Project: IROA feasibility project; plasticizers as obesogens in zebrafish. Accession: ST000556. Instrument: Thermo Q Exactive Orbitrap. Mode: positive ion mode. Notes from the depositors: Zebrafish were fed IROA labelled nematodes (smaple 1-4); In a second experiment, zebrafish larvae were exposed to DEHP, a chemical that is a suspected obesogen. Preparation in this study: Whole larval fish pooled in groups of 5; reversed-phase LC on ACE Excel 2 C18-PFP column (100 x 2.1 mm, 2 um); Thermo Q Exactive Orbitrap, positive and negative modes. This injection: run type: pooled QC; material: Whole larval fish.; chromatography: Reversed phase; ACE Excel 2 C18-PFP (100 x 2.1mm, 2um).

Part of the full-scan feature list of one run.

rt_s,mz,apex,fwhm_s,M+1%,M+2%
853,322.293,2.2e5,3,21,-
853,327.250,1.7e5,3,19,-
853,84.058,4.5e4,2,-,-
853,305.267,1.7e5,3,19,-
853,207.174,3.2e4,3,-,-
854,213.185,6.7e4,5,15,-
854,546.400,4.1e4,4,34,-
855,88.076,1.2e5,3,-,-
855,84.058,3.8e4,1,-,-
856,84.058,3.8e4,1,-,-
856,283.262,1.2e5,3,20,-
857,365.135,9.5e4,3,22,-
857,343.153,3.8e4,2,23,-
857,163.075,9.4e4,3,9,-
857,218.153,7.3e4,3,-,-
857,251.200,3.9e4,3,22,-
857,70.013,3.3e4,20,-,-
858,233.190,8.9e4,3,20,-
858,281.247,3.8e4,3,19,-
858,321.240,3.2e4,3,-,-
858,84.058,4.3e4,5,-,-
859,283.224,2.7e5,3,16,-
859,261.241,2.5e5,3,17,-
859,278.269,1.0e5,3,20,-
859,502.371,5.3e4,5,35,-
859,295.226,3.7e4,3,-,-
859,253.215,3.5e4,3,-,-
861,269.247,2.4e5,3,18,-
861,291.229,1.2e5,3,19,-
861,286.273,5.6e4,3,20,-
862,283.262,7.5e4,3,18,-
862,177.164,3.3e4,3,-,-
862,195.174,5.4e4,4,16,-
862,251.164,3.6e4,3,-,-
862,81.521,1.2e5,1,-,-
863,458.346,9.1e4,4,27,-
863,85.076,5.4e4,1,-,-
863,350.304,3.3e4,3,-,-
864,269.211,3.3e4,3,-,-
865,84.058,4.4e4,5,-,-
865,81.521,1.2e5,6,-,-
866,414.322,1.2e5,4,29,-
867,419.278,6.5e4,3,23,-
867,299.200,4.4e4,3,22,-
867,300.290,5.9e4,5,24,-
867,90.507,3.4e4,2,-,-
867,88.076,1.2e5,16,-,-
867,241.215,4.1e4,40,-,-
868,350.303,9.6e4,3,21,-
868,283.262,3.0e5,3,18,-
868,310.309,8.2e4,3,22,-
868,328.320,6.2e4,3,26,-
868,316.321,5.9e4,4,23,-
868,265.252,5.6e4,2,29,-
868,84.058,4.1e4,3,-,-
868,84.044,3.9e4,402,-,-
869,221.153,6.1e4,3,15,-
869,614.484,6.5e4,5,38,-
869,227.200,5.5e4,7,-,-
869,79.018,3.3e4,19,-,-
870,81.521,1.0e5,6,-,-
870,90.507,3.2e4,4,-,-
870,415.208,3.2e4,4,27,-
870,84.058,4.3e4,3,-,-
871,370.295,1.4e5,4,24,-
871,375.251,8.4e4,4,26,-
871,227.128,4.3e4,5,-,-
871,512.413,4.2e4,2,32,-
872,262.143,2.9e5,3,17,-
872,203.107,1.9e5,3,16,-
872,161.096,5.9e4,3,-,-
872,273.184,6.6e4,3,19,-
873,84.058,4.2e4,3,-,-
873,570.456,1.1e5,8,31,-
874,319.283,3.8e4,3,23,-
874,310.309,7.5e4,3,19,-
874,350.303,6.4e4,3,24,12
874,328.320,5.1e4,3,20,-
874,221.153,9.6e4,3,17,-
874,207.174,3.2e4,4,-,-
875,265.252,4.8e4,3,-,-
875,283.262,2.2e5,3,22,-
875,468.388,6.9e4,3,29,-
876,81.521,9.2e4,5,-,-
876,360.180,1.7e5,3,21,-
876,331.223,6.1e4,4,21,-
876,84.058,4.2e4,2,-,-
876,105.033,3.2e4,7,-,-
877,297.241,1.0e5,3,19,-
877,526.431,1.7e5,5,32,7
878,84.058,4.5e4,1,-,-
878,85.076,5.3e4,1,-,-
879,403.247,1.2e5,7,25,-
879,273.206,9.1e4,3,20,-
879,295.189,5.2e4,3,-,-
879,443.238,8.5e4,7,26,-
880,90.507,3.3e4,5,-,-
880,424.364,1.0e5,3,29,-
880,85.076,8.1e4,1,-,-
880,429.319,3.3e4,3,29,-
